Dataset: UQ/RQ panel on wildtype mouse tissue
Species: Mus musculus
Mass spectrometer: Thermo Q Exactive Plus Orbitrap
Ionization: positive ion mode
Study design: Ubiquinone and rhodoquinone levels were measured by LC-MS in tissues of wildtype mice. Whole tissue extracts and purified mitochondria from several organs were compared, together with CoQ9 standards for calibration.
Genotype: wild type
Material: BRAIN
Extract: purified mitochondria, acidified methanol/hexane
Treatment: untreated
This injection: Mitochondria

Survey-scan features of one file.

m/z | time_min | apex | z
831.498 | 10.79 | 8.9e4 | -
724.630 | 10.79 | 5.0e4 | -
759.623 | 10.80 | 9.4e4 | -
805.583 | 10.80 | 6.0e4 | -
745.558 | 10.80 | 4.0e4 | -
801.682 | 10.80 | 6.6e4 | -
817.537 | 10.80 | 5.1e4 | -
855.542 | 10.80 | 3.6e4 | -
900.554 | 10.80 | 5.1e4 | -
718.540 | 10.80 | 5.8e4 | -
886.728 | 10.80 | 4.6e4 | -
800.530 | 10.81 | 4.6e4 | -
851.460 | 10.81 | 5.9e4 | -
734.841 | 10.81 | 4.7e4 | -
888.562 | 10.81 | 7.8e4 | 1
857.511 | 10.81 | 4.8e4 | -
705.569 | 10.81 | 4.6e4 | -
854.561 | 10.82 | 7.1e4 | -
805.564 | 10.82 | 4.9e4 | -
759.556 | 10.82 | 1.2e5 | -
828.556 | 10.82 | 6.5e4 | -
817.545 | 10.82 | 4.4e4 | -
821.604 | 10.82 | 4.1e4 | -
877.555 | 10.82 | 1.2e5 | -
856.485 | 10.83 | 6.6e4 | -
750.645 | 10.83 | 1.4e5 | -
813.547 | 10.83 | 8.1e4 | -
854.543 | 10.83 | 7.1e4 | -
888.587 | 10.83 | 9.0e4 | -
820.610 | 10.83 | 9.3e4 | -
950.751 | 10.83 | 3.6e4 | -
952.767 | 10.84 | 4.4e4 | -
770.515 | 10.84 | 9.7e4 | -
852.482 | 10.84 | 4.6e4 | -
906.616 | 10.84 | 7.0e4 | -
908.519 | 10.84 | 6.9e4 | -
801.688 | 10.84 | 6.2e4 | -
852.497 | 10.84 | 5.1e4 | -
976.763 | 10.84 | 3.6e4 | -
886.564 | 10.85 | 7.8e4 | -
857.515 | 10.85 | 4.3e4 | -
855.533 | 10.85 | 3.8e4 | -
889.570 | 10.85 | 3.7e4 | -
824.457 | 10.85 | 3.6e4 | -
866.463 | 10.85 | 3.3e4 | -
828.549 | 10.86 | 6.0e4 | -
907.531 | 10.86 | 4.7e4 | -
866.474 | 10.86 | 3.5e4 | -
793.245 | 10.86 | 1.0e5 | -
813.550 | 10.86 | 7.8e4 | -
890.459 | 10.86 | 6.3e4 | -
886.544 | 10.86 | 6.0e4 | -
805.580 | 10.86 | 6.1e4 | -
759.555 | 10.87 | 1.3e5 | -
805.562 | 10.87 | 6.1e4 | -
718.547 | 10.87 | 5.1e4 | -
906.600 | 10.87 | 5.0e4 | -
829.548 | 10.87 | 3.3e4 | -
841.560 | 10.87 | 5.3e4 | -
800.543 | 10.87 | 3.7e4 | -
872.708 | 10.87 | 3.7e4 | -
890.466 | 10.87 | 4.9e4 | -
883.539 | 10.88 | 7.8e4 | -
854.545 | 10.88 | 6.7e4 | -
928.586 | 10.88 | 4.9e4 | -
856.506 | 10.88 | 6.8e4 | -
828.552 | 10.88 | 5.9e4 | -
771.515 | 10.88 | 5.3e4 | -
911.546 | 10.88 | 4.4e4 | -
828.543 | 10.88 | 6.1e4 | -
852.499 | 10.88 | 4.9e4 | -
845.457 | 10.88 | 4.5e4 | -
866.470 | 10.88 | 4.3e4 | -
734.777 | 10.88 | 4.2e4 | -
950.750 | 10.88 | 3.7e4 | -
759.576 | 10.89 | 1.5e5 | -
824.460 | 10.89 | 3.5e4 | -
771.500 | 10.89 | 3.4e4 | -
877.529 | 10.89 | 9.8e4 | -
884.450 | 10.89 | 5.6e4 | -
705.578 | 10.89 | 3.2e4 | -
857.509 | 10.90 | 4.8e4 | -
718.539 | 10.90 | 4.0e4 | -
761.214 | 10.90 | 4.0e4 | -
759.624 | 10.90 | 1.1e5 | -
885.545 | 10.90 | 8.3e4 | -
908.518 | 10.90 | 7.5e4 | -
821.615 | 10.90 | 4.8e4 | -
863.524 | 10.90 | 4.1e4 | -
883.536 | 10.90 | 8.5e4 | -
820.588 | 10.90 | 7.4e4 | -
875.495 | 10.90 | 3.3e4 | -
734.777 | 10.91 | 4.1e4 | -
866.472 | 10.91 | 4.0e4 | -
856.507 | 10.91 | 5.9e4 | -
907.540 | 10.91 | 3.3e4 | -
798.530 | 10.91 | 8.0e4 | -
804.029 | 10.91 | 3.8e4 | -
734.841 | 10.91 | 5.1e4 | -
718.548 | 10.91 | 3.5e4 | -
750.644 | 10.92 | 9.9e4 | -
791.028 | 10.92 | 3.7e4 | -
883.511 | 10.92 | 7.3e4 | -
887.560 | 10.92 | 1.1e5 | -
687.195 | 10.92 | 3.7e4 | -
950.750 | 10.92 | 3.6e4 | -
877.517 | 10.93 | 9.8e4 | -
976.764 | 10.93 | 3.6e4 | -
942.466 | 10.93 | 3.4e4 | -
833.246 | 10.93 | 3.3e4 | -
890.449 | 10.93 | 7.4e4 | -
914.453 | 10.93 | 7.3e4 | -
906.600 | 10.93 | 5.2e4 | -
770.569 | 10.93 | 7.4e4 | -
903.571 | 10.93 | 6.8e4 | -
828.549 | 10.93 | 5.2e4 | -
829.711 | 10.93 | 4.2e4 | -
793.245 | 10.93 | 1.2e5 | -
745.554 | 10.93 | 3.4e4 | -
908.530 | 10.94 | 8.3e4 | -
805.437 | 10.94 | 3.2e4 | -
759.576 | 10.94 | 1.3e5 | -
676.517 | 10.94 | 3.8e4 | -
883.535 | 10.94 | 8.3e4 | -
854.544 | 10.94 | 5.7e4 | -
803.543 | 10.94 | 3.7e4 | -
805.562 | 10.94 | 4.9e4 | -
771.511 | 10.94 | 3.4e4 | -
722.509 | 10.94 | 4.1e4 | -
894.477 | 10.95 | 8.5e4 | -
866.476 | 10.95 | 5.0e4 | -
620.433 | 10.95 | 3.2e4 | -
739.553 | 10.95 | 3.2e4 | -
759.554 | 10.95 | 1.4e5 | -
941.471 | 10.95 | 5.1e4 | -
804.030 | 10.95 | 4.0e4 | -
820.601 | 10.95 | 5.8e4 | -
915.462 | 10.95 | 5.7e4 | -
705.574 | 10.95 | 4.4e4 | -
842.457 | 10.95 | 3.5e4 | -
883.536 | 10.96 | 8.0e4 | -
863.523 | 10.96 | 6.2e4 | -
717.531 | 10.96 | 6.1e4 | -
854.486 | 10.96 | 5.9e4 | -
855.535 | 10.96 | 4.6e4 | -
874.469 | 10.96 | 4.4e4 | -
793.154 | 10.96 | 4.3e4 | -
884.426 | 10.96 | 1.1e5 | -
896.468 | 10.96 | 4.5e4 | -
845.457 | 10.96 | 3.8e4 | -
908.524 | 10.96 | 7.9e4 | -
680.473 | 10.96 | 3.2e4 | -
868.468 | 10.96 | 4.0e4 | -
718.561 | 10.96 | 3.8e4 | -
856.502 | 10.97 | 6.6e4 | -
898.721 | 10.97 | 5.3e4 | -
734.777 | 10.97 | 4.9e4 | -
824.465 | 10.97 | 3.9e4 | -
886.733 | 10.97 | 3.6e4 | -
886.423 | 10.97 | 9.7e4 | -
916.449 | 10.97 | 7.9e4 | 1
863.521 | 10.97 | 6.3e4 | -
864.505 | 10.97 | 3.6e4 | -
720.576 | 10.97 | 1.1e5 | -
887.437 | 10.97 | 6.0e4 | -
798.537 | 10.97 | 5.6e4 | -
793.245 | 10.98 | 1.3e5 | -
805.567 | 10.98 | 4.9e4 | -
821.507 | 10.98 | 6.1e4 | 2
896.471 | 10.98 | 4.4e4 | -
841.553 | 10.98 | 3.4e4 | -
943.469 | 10.98 | 4.9e4 | 1
996.398 | 10.98 | 3.7e4 | -
895.472 | 10.99 | 6.5e4 | -
874.482 | 10.99 | 4.7e4 | 1
862.509 | 10.99 | 1.0e5 | -
883.537 | 10.99 | 7.7e4 | -
976.757 | 10.99 | 3.5e4 | -
942.462 | 10.99 | 3.4e4 | -
888.444 | 10.99 | 5.0e4 | -
885.438 | 11.00 | 7.5e4 | -
853.479 | 11.00 | 5.9e4 | -
734.777 | 11.00 | 4.8e4 | -
918.454 | 11.00 | 4.9e4 | -
760.290 | 11.00 | 4.8e4 | -
773.526 | 11.00 | 5.3e4 | -
687.194 | 11.00 | 3.9e4 | 1
620.433 | 11.00 | 3.4e4 | -
739.546 | 11.00 | 5.4e4 | -
612.176 | 11.00 | 3.3e4 | -
855.535 | 11.01 | 3.9e4 | -
750.645 | 11.01 | 6.9e4 | -
854.546 | 11.01 | 7.9e4 | -
944.484 | 11.02 | 4.2e4 | -
821.007 | 11.02 | 9.0e4 | -
773.512 | 11.02 | 6.2e4 | -
898.722 | 11.02 | 5.3e4 | -
793.154 | 11.02 | 4.5e4 | -
757.567 | 11.02 | 8.5e4 | -
884.445 | 11.02 | 7.8e4 | -
